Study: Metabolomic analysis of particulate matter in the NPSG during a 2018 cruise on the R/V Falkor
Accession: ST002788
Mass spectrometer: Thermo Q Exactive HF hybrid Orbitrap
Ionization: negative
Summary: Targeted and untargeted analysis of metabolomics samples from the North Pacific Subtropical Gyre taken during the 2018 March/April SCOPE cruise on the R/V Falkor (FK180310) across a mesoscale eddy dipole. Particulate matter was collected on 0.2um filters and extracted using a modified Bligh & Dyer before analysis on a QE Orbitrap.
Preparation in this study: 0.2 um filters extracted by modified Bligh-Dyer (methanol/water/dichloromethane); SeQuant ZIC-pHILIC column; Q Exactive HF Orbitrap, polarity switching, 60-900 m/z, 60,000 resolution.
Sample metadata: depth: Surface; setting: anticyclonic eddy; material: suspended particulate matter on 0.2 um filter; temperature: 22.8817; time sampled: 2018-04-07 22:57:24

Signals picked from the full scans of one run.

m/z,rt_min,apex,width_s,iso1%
145.051,19.93,1.2e6,6,-
92.024,19.93,9.4e5,5,-
136.051,19.93,8.4e5,7,-
450.841,19.93,8.1e5,53,-
364.873,19.99,1.1e6,60,-
60.983,20.02,1.1e6,7,-
350.870,20.04,5.8e6,60,-
178.933,20.04,2.2e6,41,-
503.823,20.04,1.0e6,32,-
470.837,20.04,8.2e5,20,-
397.859,20.06,1.1e6,56,-
310.878,20.08,5.8e6,58,-
138.940,20.08,9.8e5,46,-
417.857,20.11,9.7e5,43,-
344.877,20.12,1.0e6,65,-
204.913,20.14,4.0e6,46,-
244.906,20.17,6.1e6,53,-
60.983,20.20,1.0e6,7,-
495.836,20.23,2.1e6,121,23
145.051,20.33,1.1e6,7,-
131.035,20.33,9.0e5,4,-
105.045,20.33,8.1e5,6,-
61.001,20.42,1.2e6,95,-
120.056,20.42,1.1e6,6,-
122.035,20.42,1.1e6,18,-
60.983,20.43,1.1e6,12,-
163.963,20.45,1.3e6,121,-
164.963,20.49,1.0e6,119,-
462.850,20.51,2.2e6,101,-
621.792,20.51,1.2e6,49,-
83.024,20.52,5.4e6,4,-
107.035,20.52,4.1e6,4,-
68.013,20.52,2.8e6,4,-
91.029,20.52,2.5e6,6,-
145.051,20.52,1.9e6,4,-
65.013,20.52,1.6e6,4,-
82.029,20.52,1.4e6,4,-
66.009,20.52,1.4e6,11,-
148.051,20.52,1.3e6,6,-
92.024,20.52,1.3e6,4,-
107.024,20.52,1.3e6,4,-
134.035,20.52,1.2e6,6,-
136.051,20.52,1.2e6,8,-
163.062,20.52,1.1e6,4,-
65.997,20.52,1.1e6,3,-
95.024,20.52,8.9e5,4,-
81.045,20.52,8.6e5,9,-
110.035,20.52,8.1e5,13,-
674.774,20.55,9.6e5,34,-
60.967,20.61,8.7e5,11,-
229.935,20.62,2.7e6,118,-
515.832,20.62,2.5e6,85,-
162.959,20.64,9.6e7,125,-
548.816,20.64,1.9e6,88,36
694.765,20.65,8.4e5,5,-
336.901,20.67,1.8e6,105,-
568.813,20.70,1.6e6,95,-
727.756,20.74,8.7e5,11,-
484.851,20.77,4.4e6,92,-
378.886,20.77,1.4e6,59,-
356.904,20.77,1.1e6,93,-
61.996,20.77,8.9e5,698,-
272.922,20.79,4.3e6,119,-
348.388,20.80,4.9e6,74,7
590.816,20.80,1.6e6,67,-
648.118,20.80,1.1e6,32,-
526.828,20.81,4.9e6,66,-
480.853,20.81,1.1e6,76,-
769.771,20.81,9.3e5,26,-
772.245,20.83,1.7e6,43,-
368.384,20.84,5.1e6,65,63
580.312,20.84,1.8e6,56,-
560.818,20.84,1.7e6,63,-
830.050,20.84,8.4e5,4,-
440.861,20.86,3.8e7,97,5
546.825,20.86,1.6e7,83,-
401.370,20.86,5.8e6,70,-
601.804,20.86,3.1e6,59,-
633.295,20.86,1.9e6,59,76
402.872,20.86,1.7e6,97,-
614.801,20.86,1.1e6,48,-
655.289,20.86,1.0e6,59,-
527.330,20.86,8.9e5,9,-
400.868,20.87,1.3e8,93,-
228.932,20.87,1.1e8,120,-
294.904,20.87,8.8e7,111,-
334.896,20.87,8.8e7,111,4
347.886,20.87,5.5e7,82,5
612.797,20.87,4.2e7,71,-
188.939,20.87,4.2e7,126,3
122.966,20.87,3.8e7,126,-
506.832,20.87,2.8e7,93,7
632.793,20.87,1.4e7,59,10
579.811,20.87,1.2e7,59,-
140.977,20.87,7.1e6,106,-
314.900,20.87,6.6e6,85,-
230.936,20.87,1.7e6,120,-
296.908,20.87,1.4e6,99,-
718.762,20.89,2.0e7,59,12
206.949,20.89,6.4e6,114,-
560.316,20.89,2.5e6,50,-
686.277,20.89,2.3e6,59,56
60.983,20.89,9.1e5,9,-
454.352,20.89,8.2e5,65,-
707.769,20.90,2.4e6,59,-
824.726,20.92,2.3e7,59,12
312.914,20.92,7.5e6,102,-
802.739,20.92,2.7e6,59,-
877.708,20.92,2.2e6,55,-
666.783,20.92,2.0e6,55,-
825.228,20.92,1.3e6,32,-
683.775,20.92,1.0e6,41,-
401.871,20.93,6.9e6,91,-
758.751,20.93,1.5e6,59,-
813.733,20.93,1.4e6,48,-
749.761,20.93,1.4e6,58,-
873.378,20.93,1.3e6,7,-
780.759,20.93,8.8e5,16,-
817.397,20.93,8.1e5,25,-
789.739,20.96,8.8e5,43,-
791.740,21.01,6.6e6,59,-
738.758,21.02,9.7e6,55,-
844.722,21.02,3.8e6,59,-
789.404,21.02,2.5e6,41,-
145.983,21.02,2.1e6,128,-
838.057,21.02,2.0e6,13,-
183.983,21.02,1.4e6,50,-
792.242,21.02,1.1e6,44,-
420.864,21.08,8.8e5,57,-
661.451,21.08,8.5e5,22,-
685.775,21.09,1.3e7,59,-
256.927,21.09,3.9e6,102,-
683.440,21.09,3.8e6,46,-
296.919,21.09,3.5e6,87,-
613.299,21.09,2.9e6,59,-
767.415,21.09,2.4e6,42,-
468.856,21.11,1.7e6,78,-
860.047,21.11,1.2e6,10,-
621.818,21.11,8.6e5,26,-
367.882,21.12,5.3e7,79,-
665.779,21.12,1.6e7,59,-
295.907,21.12,3.5e6,103,-
754.083,21.12,3.1e6,31,-
161.975,21.12,2.6e6,42,-
719.263,21.12,2.4e6,55,-
245.958,21.12,1.4e6,35,-
826.731,21.12,1.1e6,65,-
719.096,21.12,9.7e5,13,-
559.815,21.14,1.7e7,66,-
771.744,21.14,7.8e6,58,-
654.788,21.14,5.7e6,66,-
613.800,21.14,3.6e6,70,-
732.093,21.14,2.6e6,43,-
739.259,21.14,1.7e6,48,-
643.797,21.14,1.6e6,28,-
269.928,21.14,1.0e6,82,-
83.024,21.17,4.7e6,4,-
91.029,21.17,2.2e6,4,-
68.013,21.17,2.1e6,4,-
82.029,21.17,1.2e6,4,-
92.024,21.17,1.1e6,4,-
580.813,21.17,1.1e6,47,-
60.983,21.17,1.0e6,7,-
145.051,21.17,1.0e6,4,-
65.013,21.17,1.0e6,4,-
134.035,21.17,9.9e5,4,-
120.056,21.17,9.7e5,4,-
190.954,21.18,3.8e6,105,-
128.979,21.20,8.6e5,56,-
295.405,21.21,1.6e6,87,-
754.418,21.21,9.4e5,26,-
60.008,21.24,4.7e6,43,-
84.989,21.26,2.1e6,65,-
165.973,21.26,1.6e6,48,-
150.961,21.26,1.6e6,92,-
144.974,21.27,2.8e7,69,-
362.891,21.28,3.0e6,82,-
100.000,21.28,2.4e6,37,-
772.745,21.28,1.4e6,48,-
537.833,21.30,8.8e5,28,-
483.867,21.31,2.5e6,32,-
409.381,21.31,8.7e5,25,-
311.930,21.33,7.6e6,40,-
453.850,21.33,6.8e6,70,-
271.938,21.33,6.3e6,41,-
377.902,21.33,5.7e6,33,-
417.895,21.33,3.7e6,37,-
666.281,21.33,2.9e6,59,-
402.884,21.33,2.1e6,82,-
866.716,21.33,9.2e5,12,-
205.965,21.34,3.4e6,41,-
166.957,21.37,1.7e7,128,-
100.984,21.39,4.1e7,92,-
184.967,21.39,8.3e6,116,-
80.011,21.39,7.8e6,110,-
96.987,21.39,5.4e6,121,-
760.751,21.39,2.4e6,58,-
864.717,21.39,9.6e5,54,-
652.790,21.40,3.1e6,71,-
696.774,21.40,2.9e6,55,-
780.737,21.40,8.7e5,8,-
60.008,21.42,4.1e6,7,-
60.983,21.42,1.1e6,20,-
794.729,21.42,8.5e5,19,-
268.925,21.46,3.3e7,112,-
60.008,21.46,4.6e6,5,-
100.000,21.46,1.9e6,5,-
799.727,21.46,1.5e6,26,-
759.408,21.46,8.4e5,13,-
202.952,21.48,4.1e6,109,-
94.979,21.48,1.3e6,136,-
716.789,21.48,8.8e5,27,-
715.756,21.48,8.7e5,10,-
409.855,21.48,8.5e5,6,-
568.834,21.48,8.4e5,5,-
779.731,21.49,1.7e6,13,-
852.712,21.49,1.0e6,28,-
693.762,21.50,2.8e6,19,-
461.837,21.50,1.3e6,20,-
68.013,21.50,1.2e6,5,-
739.760,21.50,1.2e6,4,-
500.825,21.50,8.4e5,9,-
